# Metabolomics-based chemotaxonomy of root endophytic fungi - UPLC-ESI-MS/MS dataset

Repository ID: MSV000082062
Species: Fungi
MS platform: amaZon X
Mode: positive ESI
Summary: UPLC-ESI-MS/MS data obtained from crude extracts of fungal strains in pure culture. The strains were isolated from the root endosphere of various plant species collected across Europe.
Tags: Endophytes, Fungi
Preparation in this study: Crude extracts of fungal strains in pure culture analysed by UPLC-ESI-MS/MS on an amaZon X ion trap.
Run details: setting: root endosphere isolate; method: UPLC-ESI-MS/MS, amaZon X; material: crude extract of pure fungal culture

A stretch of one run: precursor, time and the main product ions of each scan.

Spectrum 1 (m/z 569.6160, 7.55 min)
353.163 1935
354.120 350
355.141 238
509.295 10000
510.250 2235
511.204 553

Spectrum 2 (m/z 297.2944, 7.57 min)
107.114 2974
121.126 7080
125.063 4500
138.905 2527
145.054 2720
151.147 2722
153.010 3423
155.059 7725
167.050 2196
173.088 4915
177.061 3289
191.160 7471
205.067 2212
209.147 7246
261.060 2224
265.186 5171
279.201 10000
280.051 3630

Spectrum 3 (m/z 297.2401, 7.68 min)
109.070 987
123.065 641
125.090 799
134.974 451
155.049 1224
167.047 1022
177.036 413
191.121 1344
209.138 965
212.117 1478
223.090 422
234.096 464
252.222 1132
263.114 654
265.149 1083
277.149 1689
278.212 10000
279.230 3435

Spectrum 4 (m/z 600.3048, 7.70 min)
352.118 2770
368.054 9360
436.061 8013
513.103 2783
532.072 3300
539.298 2596
540.050 3958
555.228 3605
556.243 4500
557.004 6197
559.015 2638
567.157 2954
580.293 6877
581.080 10000
581.368 4491
582.202 6425
583.219 7456
584.236 4491

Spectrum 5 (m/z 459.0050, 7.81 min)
277.156 1247
353.224 685
359.189 1466
360.222 2220
377.282 633
395.324 782
403.238 849
405.262 1390
421.225 3357
422.230 1086
423.272 3293
424.290 949
425.299 861
429.163 843
439.246 10000
440.221 2253
441.242 6265
442.261 1486

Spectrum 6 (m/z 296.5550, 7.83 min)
109.099 2046
127.151 3220
155.009 2350
169.074 4407
179.097 2820
181.113 10000
182.997 2102
185.048 2308
189.095 1844
191.123 2493
193.061 2346
207.073 3054
245.023 2059
263.078 2311
265.157 3120
277.165 6558
278.231 5762
279.212 3447

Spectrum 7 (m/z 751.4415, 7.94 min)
211.123 489
221.050 355
340.166 10000
341.148 1753
357.857 557
358.133 3960
358.668 559
359.187 1433
374.979 256
376.166 1576
377.108 775
377.719 538
377.913 332
378.462 561
381.805 243
715.228 436
733.075 1320
733.359 329

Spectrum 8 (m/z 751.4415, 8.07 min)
251.178 436
281.063 249
292.186 2426
310.200 546
322.158 297
330.227 697
340.163 6006
341.162 922
358.152 10000
359.122 2194
376.129 737
377.080 537
377.723 400
715.092 654
715.370 412
716.158 470
732.335 262
733.205 390

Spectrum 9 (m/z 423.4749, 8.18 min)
195.085 630
251.089 1324
277.050 813
281.084 809
295.141 3438
351.106 4946
353.247 672
361.199 826
369.158 3877
377.198 636
387.173 1378
395.269 660
402.970 780
403.300 2661
404.269 1488
405.259 10000
406.220 1293
407.202 1066

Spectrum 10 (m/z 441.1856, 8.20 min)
173.073 1226
203.132 1044
305.183 1138
315.136 963
353.182 922
361.192 1082
371.188 986
387.212 4050
393.190 1093
395.240 1299
396.291 2720
403.203 974
405.248 6328
406.258 1052
421.235 5845
422.237 2428
423.218 10000
424.279 3618

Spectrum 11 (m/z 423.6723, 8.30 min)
195.081 1544
213.138 1086
251.154 1543
261.152 1068
309.151 1032
324.405 1831
333.242 1440
335.091 1063
369.233 1136
377.218 1004
379.204 1425
381.867 1547
387.244 1526
389.281 1342
404.161 1362
405.232 10000
406.283 3206
407.236 5713

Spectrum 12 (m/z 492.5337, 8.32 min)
191.994 8066
217.981 4136
232.092 1658
246.987 10000
248.005 2441
269.962 1608
323.203 2102
329.099 1649
336.030 2004
337.069 2324
347.149 2615
354.139 2661
408.164 3042
418.144 1941
473.128 1819
474.191 9761
475.173 2891
476.195 6611

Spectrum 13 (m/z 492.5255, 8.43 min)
191.968 8936
217.992 5190
247.004 8496
270.056 2686
286.011 1368
336.090 2004
344.105 1747
354.138 2842
408.139 3220
418.161 6548
419.165 1289
455.255 3584
456.232 3040
457.263 1674
473.252 5020
474.148 8223
475.264 3074
476.190 10000

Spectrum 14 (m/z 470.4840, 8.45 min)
175.129 1382
227.086 752
283.219 764
314.108 10000
315.107 2708
380.145 2007
382.183 3345
396.178 4084
397.197 968
398.139 1201
400.156 1331
414.163 787
434.195 2549
435.262 1229
451.248 1729
452.191 9487
453.172 4160
454.264 1099

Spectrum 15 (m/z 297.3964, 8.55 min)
107.118 2140
111.084 1963
121.083 3552
123.121 3103
125.086 2354
135.133 1678
137.170 1630
141.053 4290
149.088 4170
167.015 3003
169.062 2230
173.093 3169
181.049 1512
184.038 10000
191.085 1987
223.147 1548
237.218 2214
277.236 1593

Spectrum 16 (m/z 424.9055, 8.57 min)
237.113 560
249.113 551
267.138 563
309.207 543
337.188 1289
353.161 624
355.215 591
361.233 616
363.255 872
379.289 1232
380.322 927
387.236 980
389.254 3054
397.237 541
405.236 4094
406.252 1896
407.251 10000
408.239 1962

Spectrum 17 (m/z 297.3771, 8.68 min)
108.957 2218
111.043 2448
121.090 10000
123.134 6309
125.118 3198
134.053 3127
141.035 4248
149.086 5986
154.992 2350
163.094 3374
167.083 4241
173.081 2966
184.020 8213
211.074 2839
237.131 4851
277.222 4653
278.132 4219
279.136 6499

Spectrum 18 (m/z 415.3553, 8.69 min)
119.062 10000
120.036 445
127.062 692
133.078 1425
227.154 588
233.163 331
246.987 309
277.063 1033
277.935 327
295.053 1831
296.081 529
363.303 300
386.149 701
387.029 330
396.254 626
397.080 753
397.232 346
398.210 535

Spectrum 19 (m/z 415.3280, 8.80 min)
119.090 10000
127.089 965
133.010 1422
151.010 1066
165.051 3125
213.042 1665
231.194 1869
247.099 1646
269.201 1522
279.026 1028
295.013 2729
297.247 1045
315.108 1934
316.180 1086
395.293 4758
396.323 3352
397.146 5640
398.320 1700

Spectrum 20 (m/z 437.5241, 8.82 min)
161.104 10000
162.067 1627
267.115 884
277.169 1173
303.075 1013
349.203 819
375.170 903
377.135 1572
391.089 851
395.335 965
401.251 1320
406.279 751
409.261 1123
410.264 966
418.200 2030
419.180 2783
420.236 2018
421.188 1956

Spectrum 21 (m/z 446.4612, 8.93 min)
175.119 4089
216.022 1698
231.187 840
247.152 1016
259.976 1138
268.079 1154
272.077 2996
273.053 565
298.096 1700
308.098 607
322.163 1088
336.130 1473
354.148 685
384.203 3667
385.132 745
427.341 1573
428.219 10000
429.262 5630

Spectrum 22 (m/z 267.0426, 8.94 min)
109.088 2646
123.079 3643
125.007 1960
133.090 2515
135.072 2537
136.032 1388
137.153 3152
149.154 1564
152.900 3083
154.008 2306
167.042 10000
177.070 4453
191.058 3572
194.050 5728
203.043 1466
211.133 2632
247.175 2688
250.174 1998

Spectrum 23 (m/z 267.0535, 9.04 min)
107.071 5063
109.146 4099
111.074 6958
121.105 5981
123.033 4016
135.083 10000
137.108 5039
153.060 5527
154.107 6055
155.083 8960
163.209 5229
167.072 7856
173.012 4043
180.053 4617
194.071 9351
195.058 5347
211.022 4661
248.132 8887

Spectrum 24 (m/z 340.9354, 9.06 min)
154.900 232
155.202 438
171.147 385
186.184 7217
187.192 1433
198.219 241
200.174 10000
201.149 1244
211.147 383
261.115 267
266.990 221
269.118 234
303.305 213
321.138 1270
322.239 664
323.051 245
333.241 236

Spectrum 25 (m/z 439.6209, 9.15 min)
161.066 10000
162.109 1108
279.260 1823

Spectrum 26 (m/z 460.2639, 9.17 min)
158.010 789
175.123 3718
230.124 955
274.030 827
286.088 2377
312.121 1477
331.246 873
342.116 934
350.160 1343
351.173 844
370.163 822
384.187 1567
424.284 1000
425.293 784
426.277 1887
441.235 2939
442.211 10000
443.237 3340

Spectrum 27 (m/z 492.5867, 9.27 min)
232.122 232
276.089 498
300.160 222
438.265 274
456.311 4058
457.328 1572
458.315 245
474.312 10000
475.270 2664
476.293 496

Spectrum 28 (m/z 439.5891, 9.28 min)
161.111 10000
162.107 1150
165.171 574
202.102 492
279.204 2098
280.143 640
283.074 504
335.161 781
339.125 971
393.232 1006
395.345 529
403.228 1533
404.224 600
405.203 1085
420.254 1884
421.219 3616
422.302 2047
423.228 3113

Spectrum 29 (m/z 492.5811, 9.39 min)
232.040 203
276.062 300
294.048 276
370.043 204
456.316 3870
457.277 1539
458.308 440
473.353 365
474.315 10000
475.277 2996
476.210 560

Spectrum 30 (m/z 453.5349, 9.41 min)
145.083 368
175.089 10000
176.074 1287
194.086 432
225.003 383
229.179 705
311.192 567
345.146 398
351.179 461
394.119 1454
395.095 833
408.083 865
418.189 402
422.111 374
425.155 595
434.300 1796
435.233 1285
436.209 4580

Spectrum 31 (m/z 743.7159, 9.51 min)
365.097 966
395.078 880
513.174 979
537.146 1081
539.173 3774
540.176 1340
541.151 1461
551.206 1852
553.178 985
567.158 1536
569.195 6362
570.156 1174
683.317 1393
695.265 1022
713.351 10000
714.318 5005
715.316 1471
725.303 1102

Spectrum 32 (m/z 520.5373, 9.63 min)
184.029 10000
185.049 425
501.191 204
502.293 9233
503.264 2279
504.341 332

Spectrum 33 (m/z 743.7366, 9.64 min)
395.063 1094
435.323 3403
436.228 1164
483.171 1176
513.193 1647
539.181 3611
551.140 1744
553.283 1133
567.186 1362
569.223 5635
570.161 1862
683.270 1388
713.314 10000
714.311 4380
723.313 1530
724.442 1069
725.272 1527
726.323 1238

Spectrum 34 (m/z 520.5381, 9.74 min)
184.055 3826
185.041 286
315.141 215
365.106 212
425.296 215
438.206 277
486.276 200
500.298 294
501.206 215
502.296 10000
503.272 3086
504.244 381

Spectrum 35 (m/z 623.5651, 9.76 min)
369.104 7207
423.171 9668
424.277 3232
477.213 5005
478.279 4163
495.225 2849
496.286 3870
551.158 8027
552.136 4658
567.994 2399
569.197 10000
570.141 2483
572.904 2620
591.187 4521
592.215 2856
605.189 5376
606.208 5801
607.271 4353

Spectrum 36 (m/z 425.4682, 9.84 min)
217.108 288
241.034 283
283.083 639
291.186 261
295.196 385
309.175 582
310.157 342
323.130 306
337.206 945
338.229 420
355.232 318
361.273 1111
362.268 478
379.285 1097
389.261 10000
390.294 3381
407.285 7183
408.228 2125

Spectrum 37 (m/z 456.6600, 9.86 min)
148.112 704
158.032 1531
176.069 725
194.035 3381
202.142 402
275.148 490
332.103 380
337.275 1791
338.307 381
364.285 2896
365.209 540
396.268 561
410.352 453
426.269 605
437.325 489
438.303 10000
439.271 3171
440.273 1057

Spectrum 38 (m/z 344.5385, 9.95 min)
120.121 10000
121.094 253
264.073 479
268.318 525
300.312 8740
301.281 1244
327.215 430

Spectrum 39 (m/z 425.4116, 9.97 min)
229.103 447
231.124 468
283.105 706
291.189 630
307.131 478
319.199 648
337.193 1490
353.131 541
355.145 666
361.260 915
379.303 1807
380.248 584
389.264 4458
390.299 1219
405.285 1501
406.308 1620
407.233 10000
408.229 2236

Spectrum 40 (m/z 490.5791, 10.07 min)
248.053 323
256.077 378
274.082 427
292.131 426
316.135 451
436.264 1521
437.174 425
437.357 272
454.283 8228
455.301 2484
456.292 903
472.289 10000
473.280 2500
474.318 255

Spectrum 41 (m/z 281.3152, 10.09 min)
107.138 2424
110.053 1097
125.167 6450
133.022 825
137.084 1035
159.928 2800
163.060 2046
167.044 2113
167.993 10000
168.122 2842
173.178 3521
186.146 704
191.111 395
246.990 556

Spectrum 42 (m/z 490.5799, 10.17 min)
256.072 320
274.071 218
292.117 435
298.122 206
436.316 1542
437.275 670
454.298 7446
455.288 2274
456.334 313
472.287 10000
473.266 2676
474.249 456

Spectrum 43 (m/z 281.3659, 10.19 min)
107.119 2126
109.068 1340
125.019 1399
133.091 2089
137.049 2140
148.955 1753
153.045 1759
166.995 2791
168.077 10000
168.885 2474
176.022 1067
181.128 1364
197.134 1196
209.052 2402
219.241 1647
223.111 1261
242.304 1067
265.116 1083

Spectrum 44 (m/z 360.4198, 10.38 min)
130.103 244
156.046 204
170.089 535
175.115 1664
177.133 699
178.201 212
186.031 416
203.109 281
205.153 487
248.066 229
276.082 251
288.127 314
332.184 3430
333.186 963
342.149 10000
343.176 2371

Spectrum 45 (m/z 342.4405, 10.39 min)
130.060 1063
170.069 1371
173.144 952
187.150 1360
213.133 1545
227.196 858
234.121 903
246.119 1415
253.156 1543
255.136 1550
272.138 1575
274.017 861
281.148 1166
283.065 1757
286.169 2539
288.120 10000
289.116 2632
300.140 7534

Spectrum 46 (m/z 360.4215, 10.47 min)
130.068 277
156.071 311
170.078 421
175.159 1487
177.147 655
186.063 484
187.208 231
203.176 251
205.186 250
288.186 251
332.187 3674
333.213 930
342.182 10000
343.182 2114

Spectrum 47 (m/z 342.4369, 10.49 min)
142.043 1164
170.033 867
173.086 975
187.090 1006
213.146 3145
225.126 935
255.116 1034
269.058 908
274.078 973
283.122 1857
286.088 1865
288.110 10000
289.126 1896
297.090 861
300.135 6807
301.152 1465
312.171 967
324.131 1698

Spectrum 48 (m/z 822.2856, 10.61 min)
400.142 1710
423.199 3831
477.244 2849
569.194 4500
623.225 10000
624.251 3052
659.216 2394
661.277 5020
662.328 1738
677.296 4375
695.341 1973
751.259 6895
752.341 2651
769.338 6060
770.338 2649
802.376 3994
803.299 1445
819.441 1461

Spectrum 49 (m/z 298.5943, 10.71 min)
123.075 917
137.113 920
158.208 293
168.178 790
179.053 1316
181.144 809
242.053 1322
255.928 1591
268.182 1738
268.333 538
270.334 969
279.151 10000
280.104 2209

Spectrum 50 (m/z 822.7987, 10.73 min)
266.067 1168
282.199 415
300.130 343
384.170 7466
385.137 1500
386.146 293
400.143 3931
401.122 763
402.150 580
545.231 1584
546.236 371
561.224 3535
562.218 630
645.248 3877
646.263 1245
661.255 10000
662.259 2998
663.240 448

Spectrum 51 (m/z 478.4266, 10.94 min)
191.996 10000
217.995 4216
236.015 1609
243.992 1724
246.975 2073
247.996 3291
270.025 3267
272.088 1656
286.018 1857
298.076 1499
312.003 2725
336.075 4175
338.086 2201
354.104 9800
355.109 1589
356.108 3857
460.198 4722
461.245 2505

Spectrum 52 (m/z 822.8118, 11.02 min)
661.315 344
716.355 817
717.354 613
764.342 210
804.387 10000
805.309 5190
806.317 1433

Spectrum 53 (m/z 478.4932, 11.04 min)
191.988 8804
204.012 856
217.977 4521
235.954 1664
244.036 822
247.012 1907
247.981 2703
270.020 2700
272.064 1321
298.096 1194
312.044 3096
336.057 2993
338.064 1832
354.094 10000
355.074 2433
356.091 3972
460.232 5093
461.250 2029

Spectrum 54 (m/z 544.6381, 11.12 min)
173.096 565
175.103 1163
269.169 574
377.299 10000
378.242 2218
393.317 2986
394.278 589
411.331 1926
412.354 737
463.212 3145
464.222 713
465.202 1142
481.200 1014
498.086 637
509.120 728
526.219 963
527.266 944
528.284 622

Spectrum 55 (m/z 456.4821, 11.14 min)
215.150 242
229.174 316
231.194 2249
232.200 422
248.097 310
276.100 256
287.192 228
292.047 323
294.117 308
344.181 230
382.102 214
386.161 351
400.208 211
414.189 289
420.243 417
437.264 368
438.253 10000
439.227 2981

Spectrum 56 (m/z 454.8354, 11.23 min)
218.097 219
230.083 3223
231.135 641
244.036 303
256.065 1420
257.109 272
258.093 551
286.079 798
298.091 776
314.080 376
324.120 255
340.138 288
436.265 10000
437.225 3701
438.236 1246

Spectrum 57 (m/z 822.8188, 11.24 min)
266.094 563
384.158 4949
385.159 1097
400.131 2993
401.173 632
402.109 913
545.201 1694
561.247 2333
562.226 752
563.161 603
645.200 3032
661.236 10000
662.220 4602
663.276 3923
716.292 782
722.282 1774
804.352 2808
805.277 1116

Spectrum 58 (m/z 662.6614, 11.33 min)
218.086 1241
236.099 420
336.131 8560
337.139 2017
338.149 332
354.172 647
449.234 2473
450.271 817
451.223 227
549.294 10000
550.270 2040
551.287 349

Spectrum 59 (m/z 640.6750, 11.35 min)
186.129 509
196.088 10000
197.057 1010
214.148 4529
215.055 369
216.000 219
228.108 277
268.016 414
314.190 807
414.239 225
427.241 2964
428.214 387
445.148 451
499.277 232
527.283 3955
528.295 1306
612.281 1925
622.359 224

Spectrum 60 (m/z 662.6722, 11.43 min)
218.098 1272
219.081 273
236.089 229
336.161 10000
337.142 1678
338.118 205
350.115 304
354.183 838
449.250 3201
450.267 635
463.194 401
467.239 368
477.264 282
549.274 8628
550.255 2029
551.247 414
563.111 289

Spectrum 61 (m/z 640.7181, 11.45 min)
186.039 987
196.120 10000
197.099 990
210.110 349
214.063 4773
215.071 322
314.227 473
398.785 296
414.159 281
427.195 1680
428.321 486
444.989 219
527.260 3010
528.246 771
611.938 212
612.312 1661
613.288 493

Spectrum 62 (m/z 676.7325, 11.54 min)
218.052 734
232.083 396
236.134 298
336.161 3281
337.140 599
350.161 7134
351.176 1251
352.166 273
354.133 367
368.179 518
449.288 750
450.154 345
463.244 2231
464.187 347
563.273 10000
564.242 2756

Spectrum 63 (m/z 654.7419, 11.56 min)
186.126 695
196.131 10000
197.129 1244
210.139 7812
211.133 857
214.124 5620
215.151 594
228.124 3120
328.192 600
427.242 1877
428.163 471
441.258 2925
442.284 525
459.178 453
541.303 6201
542.282 2417
626.312 2278
627.248 519

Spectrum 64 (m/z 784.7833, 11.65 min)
233.734 414
234.117 1103
235.120 294
244.128 5537
245.137 1025
262.064 10000
263.148 1092
280.110 663
362.112 1675
380.120 298
523.179 2598
524.233 808
540.921 788
541.165 1316
623.247 1120
624.215 333
657.397 560
756.297 1267

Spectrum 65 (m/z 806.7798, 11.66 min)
266.133 1033
267.017 235
284.062 489
384.140 9971
385.163 2664
386.147 451
402.186 422
545.210 4207
546.249 1022
645.237 10000
646.259 2810
647.238 656

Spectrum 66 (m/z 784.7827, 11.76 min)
234.095 1349
244.101 5200
245.093 892
262.096 10000
263.111 1135
280.073 494
362.162 1934
441.255 367
495.108 467
505.257 302
523.219 2612
524.204 671
541.177 1285
623.269 851
624.216 249
756.375 826
757.240 255
766.257 229

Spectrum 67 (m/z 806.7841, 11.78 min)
266.068 1317
267.117 258
284.044 363
384.138 8789
385.150 2092
386.212 431
402.212 785
545.215 4399
546.210 1174
547.207 262
563.235 372
645.246 10000
646.243 3154
647.263 619
787.296 228

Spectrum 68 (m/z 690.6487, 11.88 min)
218.142 445
232.119 815
233.100 287
336.152 309
350.203 7939
351.222 1301
352.160 303
364.177 3674
365.175 814
368.196 534
463.232 2162
464.245 450
477.306 1193
478.285 435
563.224 642
577.264 10000
578.251 2710
579.198 349

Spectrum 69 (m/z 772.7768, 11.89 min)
250.171 458
266.069 748
267.104 515
350.156 3154
351.198 761
384.126 7231
385.132 1821
402.267 885
511.186 2954
512.272 1829
545.164 2021
611.219 10000
612.275 485
613.353 734
645.226 4878
646.199 1692
753.242 453
754.303 454

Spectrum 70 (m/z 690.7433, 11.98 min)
232.098 928
233.144 272
250.149 245
350.168 7417
351.138 1627
352.124 259
364.193 3853
365.187 668
368.183 693
382.249 274
463.215 2737
464.173 287
477.271 901
577.271 10000
578.293 2218
579.263 305

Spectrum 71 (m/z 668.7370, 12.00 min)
196.112 2939
197.058 452
200.025 770
210.136 10000
211.105 1268
214.099 2328
228.144 4463
229.116 469
282.130 340
441.131 1327
442.217 633
455.300 508
473.352 376
555.312 5830
556.285 1479
557.298 571
640.373 2175
641.286 346

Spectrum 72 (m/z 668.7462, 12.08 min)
185.823 258
196.091 2338
197.102 311
200.115 461
210.104 10000
214.108 2218
228.134 5342
229.121 352
328.206 363
441.218 1719
442.255 641
455.215 1381
459.249 396
473.221 278
555.264 4839
556.289 1453
640.342 2297
641.417 610

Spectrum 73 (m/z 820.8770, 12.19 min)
266.082 787
267.112 244
280.117 659
284.100 248
384.154 2598
385.150 595
398.183 6382
399.182 1527
400.208 512
416.155 293
545.207 1273
546.215 594
559.233 3157
560.225 644
561.223 519
659.277 10000
660.288 3125
661.239 756

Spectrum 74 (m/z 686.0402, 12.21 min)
668.379 10000
669.347 4053
670.408 515
